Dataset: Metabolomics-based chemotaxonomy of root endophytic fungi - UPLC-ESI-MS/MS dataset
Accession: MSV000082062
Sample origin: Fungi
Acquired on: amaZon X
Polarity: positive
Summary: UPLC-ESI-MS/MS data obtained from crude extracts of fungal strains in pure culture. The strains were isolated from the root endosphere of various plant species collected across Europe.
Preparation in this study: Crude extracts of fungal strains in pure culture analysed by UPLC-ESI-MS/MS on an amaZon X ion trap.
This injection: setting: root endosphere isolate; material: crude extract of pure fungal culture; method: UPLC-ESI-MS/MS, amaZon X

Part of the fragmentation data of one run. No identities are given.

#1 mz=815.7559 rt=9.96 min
{"data": [[374.901,6.4],[418.905,18.4],[435.008,9.6],[463.129,25.6],[464.092,6.7],[479.020,10.1],[501.042,9.9],[503.275,11.6],[507.173,10.5],[516.098,5.5],[519.060,5.6],[523.054,11.8],[551.092,18.4],[552.156,9.0],[560.335,7.3],[567.135,16.1],[568.212,9.5],[595.179,7.1],[635.147,13.0],[661.397,6.8],[689.226,20.3],[690.345,6.3],[729.276,60.5],[729.526,6.4],[730.282,25.8],[731.314,7.6],[732.241,100.0],[733.311,42.6],[734.216,52.9],[752.329,6.2],[781.930,8.4],[793.739,6.1],[796.298,13.3],[796.496,11.1],[797.337,7.3],[798.499,5.6]]}

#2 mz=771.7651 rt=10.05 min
{"data": [[299.040,34.7],[331.923,14.1],[332.865,21.8],[374.926,19.7],[419.052,15.3],[428.130,19.0],[434.865,13.5],[439.992,20.7],[445.834,14.1],[447.991,18.0],[465.022,18.0],[473.803,17.9],[474.129,17.3],[478.003,28.0],[495.367,14.1],[507.118,40.8],[508.969,15.7],[517.208,13.6],[523.164,41.1],[551.196,24.9],[575.397,20.0],[671.337,17.9],[685.263,100.0],[686.320,25.2],[688.022,17.9],[700.928,15.7],[705.053,19.6],[708.269,23.1],[724.158,16.4],[752.436,28.7],[753.490,17.9],[754.495,39.4],[755.130,19.7],[755.324,13.5],[755.659,22.1],[756.303,25.6]]}

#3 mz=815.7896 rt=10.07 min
{"data": [[297.679,21.8],[351.928,24.4],[352.947,23.9],[365.022,20.0],[375.022,22.9],[463.041,22.9],[502.163,47.4],[516.193,35.4],[517.214,19.1],[517.986,48.8],[524.241,25.3],[545.178,27.4],[561.241,22.2],[566.914,26.1],[595.293,19.5],[643.303,19.2],[657.210,19.2],[714.226,23.7],[729.381,97.0],[730.370,39.0],[731.178,23.6],[732.223,41.4],[733.377,100.0],[734.253,64.8],[735.326,43.6],[736.171,23.2],[753.241,18.8],[761.447,27.4],[765.553,20.4],[772.032,22.1],[797.027,27.5],[797.299,45.7],[797.656,42.2],[798.491,55.7],[798.749,20.9],[799.378,41.5]]}

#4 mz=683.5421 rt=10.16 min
{"data": [[208.928,8.6],[271.995,6.6],[286.147,5.4],[330.977,8.4],[341.178,5.5],[352.926,7.9],[353.978,11.5],[369.928,6.0],[404.084,5.8],[419.141,6.5],[457.054,6.8],[475.053,6.4],[496.022,8.3],[498.008,12.9],[506.084,6.4],[531.178,12.1],[542.773,8.7],[554.272,6.2],[557.120,17.3],[558.053,7.9],[562.084,14.5],[582.147,6.3],[600.022,6.7],[601.158,10.0],[640.116,14.0],[642.085,6.1],[648.539,16.4],[649.647,6.7],[663.995,6.3],[664.315,31.4],[664.493,6.2],[665.221,16.3],[666.206,16.0],[666.547,100.0],[667.539,8.3],[668.334,7.8]]}

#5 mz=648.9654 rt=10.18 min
{"data": [[187.897,23.7],[209.116,23.8],[273.991,23.1],[291.078,34.7],[318.004,32.5],[327.022,31.4],[332.893,58.2],[335.051,100.0],[337.007,33.7],[338.928,34.2],[347.115,48.0],[350.896,39.6],[352.938,70.1],[353.898,24.9],[370.003,33.8],[378.999,24.3],[398.178,22.2],[457.241,23.5],[465.834,23.7],[481.056,51.5],[485.209,43.7],[516.086,39.5],[519.115,37.1],[529.258,33.0],[536.116,29.8],[566.990,37.6],[587.085,23.2],[603.213,45.7],[604.239,24.1],[612.390,22.2],[615.179,25.2],[629.375,61.0],[630.135,63.0],[630.386,30.7],[631.490,99.1],[632.214,27.0]]}

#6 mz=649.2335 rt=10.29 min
{"data": [[235.085,19.0],[247.928,19.9],[306.865,23.9],[314.209,20.1],[317.951,30.0],[318.953,43.5],[332.834,22.6],[334.964,24.8],[335.917,100.0],[336.253,17.8],[337.014,35.8],[345.960,31.3],[347.868,18.5],[351.053,41.4],[370.866,17.5],[443.148,17.5],[468.897,19.3],[490.178,23.6],[505.060,17.6],[506.990,28.5],[509.226,80.9],[516.209,18.4],[532.397,28.9],[539.272,24.9],[545.240,24.8],[547.990,17.4],[586.272,24.2],[588.366,24.5],[612.303,17.7],[614.064,40.0],[629.248,16.8],[630.175,84.5],[630.475,18.4],[631.031,38.0],[631.340,50.9],[632.249,57.4]]}

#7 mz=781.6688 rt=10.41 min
{"data": [[294.954,35.0],[338.024,30.6],[381.241,32.8],[389.928,22.1],[397.053,24.4],[403.085,24.7],[422.116,20.5],[468.107,31.8],[476.959,22.2],[482.711,21.4],[525.340,22.0],[528.212,23.1],[597.055,22.4],[598.209,31.2],[614.397,28.1],[619.429,21.1],[651.241,25.4],[656.866,22.8],[658.272,27.0],[663.337,43.6],[672.394,24.0],[685.055,25.2],[697.954,34.9],[698.359,28.0],[700.212,62.8],[701.266,36.6],[706.396,23.3],[709.370,35.9],[749.546,35.5],[761.357,26.5],[762.178,65.1],[762.478,80.6],[762.992,36.6],[763.333,38.0],[764.358,100.0],[764.593,29.9]]}

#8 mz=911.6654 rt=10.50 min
{"data": [[320.116,26.2],[335.397,36.5],[406.928,45.3],[438.949,27.1],[481.150,32.6],[484.209,31.6],[565.178,44.9],[605.553,44.2],[612.299,29.0],[616.273,33.5],[627.084,32.7],[630.370,29.3],[654.647,35.3],[681.428,26.9],[691.338,26.7],[713.397,35.0],[737.710,37.5],[738.372,46.6],[748.335,26.7],[758.584,27.5],[778.897,39.1],[795.365,30.6],[796.523,32.8],[799.581,54.2],[827.996,42.1],[828.552,31.6],[829.185,42.2],[830.354,37.4],[853.679,40.3],[860.431,38.4],[865.450,67.2],[869.366,28.5],[893.399,100.0],[894.529,88.8],[895.430,39.9],[909.534,32.5]]}

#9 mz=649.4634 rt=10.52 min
{"data": [[273.960,43.0],[307.335,55.8],[319.897,22.1],[331.819,34.7],[334.996,68.1],[335.833,83.7],[336.087,56.5],[336.873,32.3],[351.005,55.0],[353.991,51.4],[371.116,18.3],[391.122,23.4],[406.120,20.0],[426.710,32.7],[441.879,18.4],[448.271,21.2],[464.060,27.2],[475.911,47.2],[519.219,28.3],[538.960,25.7],[552.272,32.6],[554.209,31.3],[566.368,100.0],[567.851,19.9],[576.334,30.5],[588.282,44.2],[613.491,26.4],[614.313,26.2],[615.303,26.8],[630.201,36.1],[630.355,39.5],[630.633,17.5],[631.200,46.0],[631.482,25.4],[632.355,30.0],[633.274,61.9]]}

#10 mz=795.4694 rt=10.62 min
{"data": [[242.929,15.1],[320.019,13.0],[337.959,11.2],[349.022,9.2],[387.961,8.6],[415.834,8.4],[465.255,9.6],[466.115,19.6],[480.142,8.1],[483.051,9.4],[500.991,13.7],[513.081,17.7],[514.081,9.5],[516.207,8.5],[551.522,9.5],[555.460,8.0],[575.397,14.3],[607.322,12.2],[613.247,100.0],[614.220,36.6],[615.216,31.1],[627.146,8.5],[632.429,13.4],[674.522,11.2],[712.243,18.6],[713.330,14.1],[714.150,8.4],[733.584,8.5],[748.421,13.5],[760.397,8.1],[766.303,8.4],[776.552,29.5],[777.499,32.0],[778.397,48.6],[779.335,10.9],[779.683,8.2]]}

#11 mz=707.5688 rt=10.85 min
{"data": [[234.865,56.2],[352.959,73.1],[366.084,33.0],[367.087,51.1],[368.953,32.6],[381.084,31.8],[397.240,64.0],[398.179,62.3],[404.178,48.4],[407.866,41.9],[422.991,31.0],[430.053,33.7],[434.025,39.1],[440.053,41.6],[453.022,48.6],[505.305,58.6],[506.303,71.7],[525.023,74.0],[525.214,76.9],[560.116,37.3],[561.200,50.8],[566.307,43.7],[570.959,34.4],[588.350,58.0],[623.694,81.4],[624.080,100.0],[625.340,36.9],[626.061,35.0],[645.835,35.0],[656.053,32.2],[671.319,39.3],[688.097,32.1],[689.322,67.1],[690.211,73.0],[690.452,54.7],[691.588,34.8]]}

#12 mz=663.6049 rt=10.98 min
{"data": [[235.928,24.8],[320.990,17.1],[332.019,17.9],[338.870,26.4],[345.772,19.3],[348.927,22.6],[351.024,54.6],[369.066,100.0],[370.050,22.1],[382.116,16.0],[383.023,16.1],[384.991,17.8],[385.183,17.0],[436.935,23.3],[479.116,20.9],[480.842,31.7],[489.084,15.7],[491.115,18.6],[497.146,16.1],[515.834,16.9],[519.238,31.6],[523.268,87.6],[563.182,21.3],[575.326,16.9],[582.186,31.4],[607.275,15.0],[609.334,23.9],[619.273,16.4],[622.365,15.8],[627.144,43.5],[630.276,19.9],[643.960,23.5],[644.229,46.0],[645.214,77.6],[646.231,29.4],[647.359,17.5]]}

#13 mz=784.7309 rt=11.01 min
{"data": [[228.866,24.5],[319.020,32.6],[371.022,46.1],[387.084,20.9],[399.936,29.1],[417.994,44.4],[419.773,24.1],[430.142,20.8],[439.147,20.1],[454.039,75.8],[454.213,37.5],[465.834,25.2],[467.178,20.8],[472.136,26.6],[481.053,25.9],[488.986,21.1],[490.037,20.8],[502.180,33.6],[503.146,51.7],[505.126,43.7],[529.182,31.2],[576.335,23.2],[594.374,44.4],[595.116,22.4],[601.435,54.4],[605.335,21.7],[621.209,32.0],[627.397,24.0],[647.990,23.1],[702.874,20.9],[703.287,26.5],[710.151,44.8],[740.419,26.7],[765.271,28.0],[766.399,66.7],[767.442,100.0]]}

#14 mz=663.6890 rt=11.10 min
{"data": [[231.991,18.3],[246.928,19.0],[315.022,24.0],[331.173,19.6],[334.014,24.7],[335.037,37.5],[349.077,33.1],[350.993,35.4],[351.165,21.7],[352.922,25.4],[367.960,19.2],[368.989,100.0],[369.919,23.5],[406.065,18.2],[417.085,13.9],[428.147,15.7],[449.093,39.4],[467.084,18.9],[491.147,35.2],[499.991,14.8],[507.022,24.6],[509.116,19.5],[523.320,83.4],[524.275,17.3],[546.303,14.3],[549.156,43.2],[550.060,16.8],[579.835,16.3],[583.267,16.3],[598.178,13.6],[627.224,31.5],[629.292,17.0],[644.221,50.1],[645.132,63.7],[646.123,40.9],[647.116,31.5]]}

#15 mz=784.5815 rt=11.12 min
{"data": [[336.897,29.5],[454.103,43.3],[454.976,27.0],[464.053,23.7],[470.178,43.7],[472.065,25.5],[482.244,22.6],[489.959,27.9],[501.334,23.0],[502.093,42.4],[505.184,30.3],[514.090,23.6],[523.023,25.2],[527.178,24.3],[599.417,24.9],[604.303,22.4],[611.585,35.0],[665.335,25.6],[700.930,46.9],[701.246,38.6],[701.809,36.4],[703.248,68.4],[709.585,36.2],[720.151,34.4],[738.648,65.9],[739.510,53.4],[742.178,30.4],[765.359,58.3],[765.735,49.9],[766.362,100.0],[766.648,70.0],[767.432,84.7],[768.426,52.0],[768.667,39.8],[773.866,30.2],[782.339,23.6]]}

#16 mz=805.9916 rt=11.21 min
{"data": [[266.003,6.1],[283.985,1.3],[302.013,1.1],[384.019,36.1],[384.998,8.0],[386.034,2.2],[401.985,3.1],[442.128,1.3],[460.147,3.5],[478.220,100.0],[479.183,31.2],[480.193,6.4],[545.089,16.0],[546.142,4.4],[547.084,1.0],[591.295,3.6],[592.253,1.0],[645.212,46.9],[646.211,14.4],[647.198,3.1],[773.334,1.1],[786.481,5.2],[787.463,3.3]]}

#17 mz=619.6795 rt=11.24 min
{"data": [[194.959,1.6],[264.866,1.1],[277.053,1.2],[284.053,1.4],[286.147,1.8],[304.959,1.7],[308.960,7.5],[309.991,1.6],[335.036,3.4],[372.084,1.9],[398.022,1.6],[411.097,3.0],[421.834,1.5],[438.084,1.3],[448.138,1.8],[455.077,1.4],[492.084,1.2],[499.193,100.0],[500.235,26.2],[501.209,1.5],[502.959,1.7],[537.063,2.3],[538.178,1.7],[538.870,2.4],[539.176,10.5],[540.300,3.6],[559.375,2.5],[564.865,1.5],[598.584,1.4],[600.391,2.3],[601.327,1.7],[602.209,3.8],[604.147,1.3]]}

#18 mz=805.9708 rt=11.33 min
{"data": [[238.022,3.5],[265.934,5.0],[313.053,3.9],[383.956,32.8],[385.021,8.4],[401.992,5.2],[460.051,6.0],[461.067,3.5],[478.168,100.0],[479.183,38.6],[480.252,5.7],[481.324,4.0],[493.107,3.9],[504.196,7.7],[505.167,6.3],[545.147,21.5],[546.158,7.4],[547.008,7.1],[591.223,7.8],[606.192,4.9],[645.236,44.4],[646.215,11.1],[647.180,3.8],[664.304,3.8],[716.436,11.7],[717.354,4.2],[722.083,6.5],[723.238,8.8],[724.094,3.4],[768.456,7.5],[769.444,7.3],[785.576,4.7],[786.490,36.9],[787.555,30.2],[788.397,7.4],[789.278,3.8]]}

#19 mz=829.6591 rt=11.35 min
{"data": [[243.893,42.2],[244.980,19.1],[261.982,49.9],[374.929,30.6],[393.116,28.0],[393.866,15.6],[431.026,20.7],[463.189,25.7],[469.039,21.8],[517.152,31.6],[519.048,15.5],[541.033,25.7],[545.272,22.9],[571.321,47.3],[572.303,14.9],[575.282,18.2],[728.289,19.2],[729.866,15.1],[745.471,15.6],[746.252,28.9],[747.251,29.7],[749.211,25.8],[758.085,15.8],[763.085,17.6],[784.407,100.0],[785.031,16.9],[785.238,19.3],[785.422,15.8],[793.626,23.0],[794.478,34.1],[804.519,21.7],[810.158,16.1],[810.529,28.6],[811.449,28.5],[812.608,27.6],[813.700,23.2]]}

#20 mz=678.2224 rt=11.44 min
{"data": [[211.021,12.1],[311.020,13.4],[315.806,10.7],[328.981,12.6],[331.044,15.2],[336.122,21.8],[366.918,19.2],[369.920,11.4],[396.164,10.5],[398.113,18.4],[429.835,19.9],[437.178,11.5],[440.929,14.0],[445.022,15.7],[462.086,24.2],[462.428,11.3],[463.564,20.1],[480.980,68.6],[484.148,18.0],[505.084,15.2],[517.167,10.9],[521.054,27.7],[571.397,10.7],[574.928,16.0],[579.248,39.1],[580.182,13.2],[595.188,11.7],[597.148,100.0],[598.272,17.9],[610.358,14.4],[621.335,13.6],[655.228,16.3],[659.280,39.6],[659.660,17.9],[660.322,31.8],[661.179,31.8]]}

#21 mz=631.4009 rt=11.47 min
{"data": [[194.985,3.1],[270.116,5.0],[298.989,3.3],[317.029,24.6],[317.834,4.5],[318.038,7.7],[319.104,6.7],[319.981,7.2],[331.155,3.0],[333.040,5.1],[335.033,48.2],[335.922,10.6],[351.991,4.7],[353.050,96.7],[354.017,14.2],[414.967,9.1],[416.033,4.4],[416.810,4.7],[436.925,3.5],[437.145,6.0],[447.928,2.9],[513.208,2.7],[519.132,3.2],[520.148,7.8],[547.883,3.6],[548.991,3.0],[585.178,3.1],[595.309,5.9],[611.480,16.1],[612.473,8.6],[613.333,100.0],[613.714,5.6],[614.324,35.8],[615.380,24.4],[629.243,2.7],[629.526,5.7]]}

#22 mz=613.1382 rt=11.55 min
{"data": [[215.990,4.2],[224.834,3.0],[236.002,3.4],[237.022,4.6],[238.021,3.5],[252.151,5.4],[290.866,3.1],[296.055,2.4],[306.867,8.1],[307.712,3.3],[310.988,3.9],[317.010,8.6],[318.178,1.9],[326.953,3.1],[353.209,2.6],[354.128,1.9],[390.334,2.3],[394.928,2.1],[396.877,3.4],[397.037,2.9],[398.010,3.9],[410.957,7.0],[463.024,4.0],[465.025,2.7],[528.834,2.3],[529.928,2.7],[530.429,3.6],[531.096,100.0],[531.604,5.4],[532.091,89.2],[533.145,27.3],[549.897,3.3],[564.272,2.0],[575.460,4.5],[594.209,6.2],[595.271,6.6]]}

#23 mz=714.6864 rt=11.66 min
{"data": [[310.024,2.1],[313.068,1.5],[366.032,1.6],[367.000,1.3],[382.969,2.2],[383.945,1.2],[384.925,3.4],[404.755,1.1],[440.059,1.8],[565.387,1.2],[573.215,1.5],[622.338,1.9],[623.355,5.6],[638.462,2.4],[639.399,1.7],[640.351,42.7],[641.372,30.4],[642.421,1.4],[666.220,2.0],[694.137,1.7],[694.623,6.4],[695.107,1.5],[695.403,6.2],[695.606,3.2],[696.351,100.0],[696.699,15.6],[697.331,38.3]]}

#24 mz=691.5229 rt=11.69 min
{"data": [[292.960,2.9],[309.182,3.0],[359.047,4.2],[360.001,10.8],[361.087,4.4],[377.033,4.1],[378.079,9.6],[379.078,25.5],[380.224,6.2],[391.110,5.1],[396.930,4.5],[402.091,3.7],[409.115,5.0],[411.086,3.4],[435.125,6.3],[448.205,3.6],[452.168,9.7],[453.066,36.2],[453.982,4.0],[491.165,4.2],[493.179,3.7],[524.133,100.0],[524.642,71.1],[525.182,64.0],[525.638,16.7],[526.145,23.6],[526.665,3.2],[547.305,2.8],[549.377,34.1],[550.357,12.6],[573.358,3.6],[611.225,4.6],[672.454,2.9],[673.470,7.6],[674.247,4.8],[674.449,8.3]]}

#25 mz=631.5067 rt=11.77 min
{"data": [[194.994,2.5],[234.959,3.1],[301.062,3.4],[307.022,1.2],[313.029,1.5],[317.110,23.6],[318.086,8.6],[319.048,33.3],[320.098,9.1],[320.882,1.3],[324.995,1.2],[331.997,1.6],[333.033,8.3],[333.173,1.4],[335.076,100.0],[336.034,24.9],[337.039,8.8],[338.084,2.3],[344.918,1.2],[349.004,2.0],[351.026,13.4],[353.036,86.8],[354.088,15.5],[355.130,1.5],[429.866,1.1],[457.143,1.6],[501.128,2.6],[502.037,1.2],[531.258,1.7],[568.991,1.9],[596.299,1.9],[611.325,20.1],[612.356,11.7],[613.320,58.8],[614.367,20.4],[615.305,6.3]]}

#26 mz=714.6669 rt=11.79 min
{"data": [[300.993,2.3],[309.894,4.2],[313.144,1.7],[353.053,1.6],[382.947,2.3],[384.856,2.0],[403.197,2.4],[405.038,1.6],[422.399,1.9],[425.311,1.6],[435.116,3.1],[440.979,1.7],[491.308,1.9],[529.236,1.8],[543.255,2.2],[552.178,1.7],[563.461,1.7],[575.447,4.5],[622.242,4.3],[623.170,2.5],[639.892,1.6],[640.366,47.8],[641.326,34.6],[643.434,1.5],[655.447,1.8],[659.146,1.7],[666.409,3.4],[667.247,2.9],[670.280,2.1],[694.090,3.1],[694.846,1.5],[695.360,9.8],[696.355,100.0],[696.834,3.8],[697.162,25.5],[697.416,24.8]]}

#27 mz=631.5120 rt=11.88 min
{"data": [[194.831,4.6],[208.991,2.2],[288.941,3.3],[300.211,3.4],[301.039,4.8],[314.115,2.6],[316.998,18.7],[317.969,7.8],[318.142,2.9],[319.082,49.0],[320.094,17.9],[333.013,11.8],[334.162,4.6],[335.042,100.0],[336.018,29.3],[336.970,13.8],[338.015,6.7],[351.032,9.7],[353.026,64.5],[354.123,13.2],[376.193,2.6],[412.993,2.9],[460.178,2.4],[461.071,3.4],[502.306,4.0],[514.210,2.4],[547.887,5.7],[548.130,2.9],[548.836,2.2],[550.038,3.5],[576.178,4.6],[611.292,5.8],[612.320,13.9],[613.380,79.8],[614.325,33.6],[615.274,12.9]]}

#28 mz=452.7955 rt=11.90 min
{"data": [[172.096,13.4],[173.145,5.3],[184.052,4.4],[203.022,1.8],[249.897,1.0],[310.179,7.6],[311.148,6.9],[312.223,100.0],[313.208,30.6],[314.330,5.5],[379.052,1.1],[404.240,4.0],[433.116,2.0],[436.209,1.7]]}

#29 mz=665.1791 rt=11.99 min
{"data": [[282.936,22.8],[331.888,22.8],[333.922,100.0],[334.944,39.8],[336.119,34.0],[337.042,26.4],[351.018,29.3],[352.991,90.8],[354.063,29.7],[355.741,21.3],[370.981,37.8],[386.960,49.1],[406.654,27.4],[409.043,30.6],[491.231,30.0],[496.210,23.6],[505.182,37.1],[523.301,87.0],[524.018,27.0],[524.463,20.9],[525.040,28.9],[546.116,33.6],[565.120,22.7],[572.209,23.9],[581.169,28.3],[583.333,21.2],[587.054,41.2],[601.274,24.4],[608.272,37.2],[645.400,86.0],[646.372,55.1],[647.235,23.7],[656.586,26.9],[663.179,22.7],[663.415,30.0],[663.650,25.6]]}

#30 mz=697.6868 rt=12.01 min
{"data": [[191.959,25.7],[220.803,30.4],[263.024,39.4],[279.147,29.7],[310.093,26.4],[350.969,44.9],[385.036,45.1],[412.928,25.6],[417.150,24.5],[418.866,34.8],[419.982,64.7],[425.106,35.0],[426.334,25.2],[431.897,76.6],[440.015,29.3],[515.365,28.8],[536.273,25.9],[541.147,30.4],[562.380,28.9],[563.185,36.9],[569.273,28.9],[611.362,42.0],[614.954,24.3],[617.240,33.0],[626.272,25.4],[629.459,43.2],[631.259,59.0],[639.584,33.3],[655.866,37.2],[665.274,38.7],[675.532,38.9],[678.215,34.2],[678.718,100.0],[679.488,48.7],[680.501,65.0],[681.322,27.1]]}

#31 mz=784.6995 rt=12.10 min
{"data": [[283.143,44.2],[337.148,18.2],[471.127,19.7],[487.110,20.8],[499.298,16.0],[501.142,100.0],[502.109,39.4],[503.158,30.0],[504.232,14.4],[526.165,30.2],[527.150,36.1],[527.389,18.4],[528.049,14.8],[528.227,21.3],[529.212,44.9],[530.236,25.9],[555.178,13.3],[557.332,12.9],[577.378,15.6],[599.336,28.8],[611.343,15.3],[611.505,18.9],[613.330,14.1],[628.023,15.3],[641.405,24.8],[700.770,14.1],[701.197,50.5],[702.213,28.3],[703.306,14.6],[738.523,14.9],[765.378,17.4],[766.444,24.1],[767.540,54.3],[768.500,13.6],[782.514,15.9],[782.889,13.5]]}

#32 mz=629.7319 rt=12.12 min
{"data": [[246.240,13.9],[289.835,6.9],[317.043,100.0],[318.034,14.9],[319.101,28.3],[330.009,7.0],[333.087,74.2],[335.048,97.4],[336.109,22.9],[337.042,8.1],[341.022,6.3],[347.929,9.1],[350.934,9.7],[353.056,50.6],[375.006,7.3],[397.027,6.5],[459.230,12.2],[474.959,6.6],[483.178,8.6],[489.082,12.3],[491.184,9.1],[495.334,6.1],[501.171,7.3],[517.115,6.0],[528.116,7.0],[529.868,7.0],[530.347,10.8],[547.141,17.0],[551.491,7.0],[583.341,6.3],[595.274,12.6],[610.278,35.1],[611.405,67.2],[612.149,6.3],[612.445,47.4],[613.327,49.9]]}

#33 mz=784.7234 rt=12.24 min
{"data": [[309.115,39.6],[329.334,14.0],[424.272,14.0],[463.132,28.4],[471.148,28.0],[501.154,91.5],[502.115,16.0],[503.047,100.0],[503.191,31.6],[504.110,24.8],[505.074,20.7],[527.148,80.1],[528.302,18.6],[529.181,36.5],[577.471,24.0],[598.377,14.0],[599.407,15.3],[611.834,16.9],[613.381,32.2],[614.391,28.9],[641.456,16.8],[643.334,15.5],[653.501,29.9],[683.117,14.5],[697.444,17.5],[701.221,20.9],[703.208,17.4],[716.930,16.5],[731.241,20.4],[738.301,22.0],[747.400,15.6],[749.390,22.8],[764.556,22.2],[766.503,38.9],[767.477,59.7],[782.436,22.4]]}

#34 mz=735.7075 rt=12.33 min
{"data": [[240.928,16.0],[332.917,17.3],[336.887,12.7],[377.961,12.8],[401.118,19.0],[406.959,15.9],[435.029,13.7],[440.030,32.6],[440.893,12.8],[454.098,25.2],[456.090,15.6],[477.084,13.8],[480.992,18.4],[547.210,18.9],[557.303,26.9],[563.206,18.4],[589.321,100.0],[634.196,45.0],[635.246,56.0],[636.306,26.7],[637.135,14.3],[644.678,13.9],[651.292,13.4],[652.321,17.7],[652.776,23.7],[653.327,18.1],[654.008,18.5],[654.305,52.2],[655.217,54.8],[666.290,16.7],[674.441,13.5],[689.388,22.0],[701.255,14.5],[716.492,21.3],[717.434,22.3],[718.582,15.8]]}

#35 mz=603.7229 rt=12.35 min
{"data": [[206.959,18.5],[245.147,16.1],[266.147,15.1],[307.981,31.9],[316.084,22.8],[317.022,16.1],[321.179,14.3],[321.803,15.6],[331.991,26.0],[333.007,51.4],[335.047,60.4],[349.053,15.3],[352.904,20.5],[377.085,23.3],[406.866,22.9],[415.991,29.3],[417.023,14.9],[423.147,16.4],[441.091,21.5],[445.022,19.4],[448.835,27.0],[465.710,29.1],[492.243,13.6],[503.084,14.6],[506.084,15.2],[520.309,13.6],[523.169,44.5],[526.147,32.7],[541.229,77.2],[551.363,36.4],[556.928,22.3],[558.178,16.4],[567.267,28.8],[584.346,100.0],[585.203,37.5],[587.430,61.4]]}

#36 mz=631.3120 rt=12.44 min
{"data": [[224.835,2.9],[317.067,20.2],[318.711,3.5],[319.071,20.5],[320.034,4.6],[320.974,3.7],[331.084,7.4],[333.070,67.4],[333.998,10.2],[335.055,73.5],[336.037,12.2],[337.079,6.4],[348.999,4.2],[351.052,7.7],[353.059,100.0],[354.034,12.1],[355.150,4.0],[477.125,3.8],[481.053,3.2],[483.125,3.4],[485.086,2.9],[489.092,7.4],[490.049,3.0],[499.290,4.2],[529.158,2.8],[530.223,3.3],[549.087,4.3],[572.334,2.7],[574.428,2.5],[596.214,4.0],[611.428,32.8],[612.141,9.0],[612.408,10.8],[613.309,17.7],[614.372,11.4],[615.373,5.9]]}

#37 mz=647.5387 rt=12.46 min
{"data": [[207.030,15.1],[266.968,12.4],[280.956,80.6],[317.030,10.6],[319.026,7.4],[333.032,21.1],[334.030,6.6],[335.029,100.0],[336.089,14.2],[348.997,48.7],[350.008,16.0],[351.034,24.5],[353.065,37.3],[354.068,11.1],[369.073,36.1],[370.100,5.5],[441.080,13.1],[461.164,20.8],[463.234,6.9],[474.196,6.3],[491.110,12.0],[503.192,6.0],[517.128,11.4],[519.243,5.6],[531.155,9.2],[547.151,6.0],[558.222,6.7],[559.139,6.1],[560.119,6.2],[603.271,8.4],[613.428,7.8],[627.413,23.1],[628.410,30.4],[629.358,56.2],[630.331,33.9],[631.246,6.1]]}

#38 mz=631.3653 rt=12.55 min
{"data": [[194.841,4.1],[317.053,30.0],[318.048,3.5],[319.055,58.2],[320.060,8.0],[321.114,6.6],[331.053,5.7],[332.082,3.4],[333.032,67.6],[334.027,13.8],[335.029,100.0],[336.021,15.2],[337.026,7.9],[348.082,3.7],[348.987,8.3],[349.980,4.1],[351.062,14.6],[352.020,9.9],[353.066,91.2],[354.098,13.9],[375.054,5.6],[472.928,3.7],[489.101,3.5],[515.272,4.3],[521.302,3.5],[529.184,7.3],[530.156,3.5],[550.105,5.6],[595.342,9.2],[596.270,5.3],[611.294,57.2],[612.297,29.3],[613.386,84.2],[614.325,18.1],[615.292,4.7],[615.487,4.1]]}

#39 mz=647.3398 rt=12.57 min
{"data": [[207.005,19.1],[260.928,14.0],[266.905,15.1],[280.992,46.1],[281.996,18.0],[291.054,16.0],[319.019,37.5],[322.164,21.8],[335.023,100.0],[336.041,14.4],[347.011,19.2],[348.998,44.0],[351.018,27.1],[352.241,13.4],[353.034,59.8],[354.904,16.0],[369.008,47.5],[385.101,18.4],[386.116,14.1],[441.076,61.9],[447.111,37.4],[459.147,14.4],[473.263,30.2],[474.141,13.0],[491.199,60.0],[492.160,16.1],[492.382,15.3],[517.133,13.8],[531.214,18.6],[591.449,27.7],[613.350,13.1],[627.344,35.8],[628.396,24.2],[629.278,83.2],[629.621,14.3],[630.415,29.4]]}

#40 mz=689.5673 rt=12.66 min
{"data": [[233.897,2.7],[280.897,3.3],[306.953,4.3],[335.993,2.4],[346.084,4.2],[349.982,2.5],[352.942,2.6],[390.991,2.7],[395.092,3.3],[409.040,100.0],[410.027,18.4],[411.158,5.1],[418.912,2.5],[481.307,2.5],[503.209,2.4],[516.110,4.0],[517.246,7.0],[518.229,4.1],[535.263,2.4],[548.084,3.3],[549.374,17.7],[563.073,4.5],[570.272,2.5],[574.223,3.2],[579.365,2.9],[587.179,2.8],[606.133,5.2],[607.275,3.0],[608.803,5.9],[620.603,4.4],[622.428,2.7],[669.595,3.6],[670.307,3.6],[672.323,7.7],[673.304,3.1],[673.525,5.5]]}
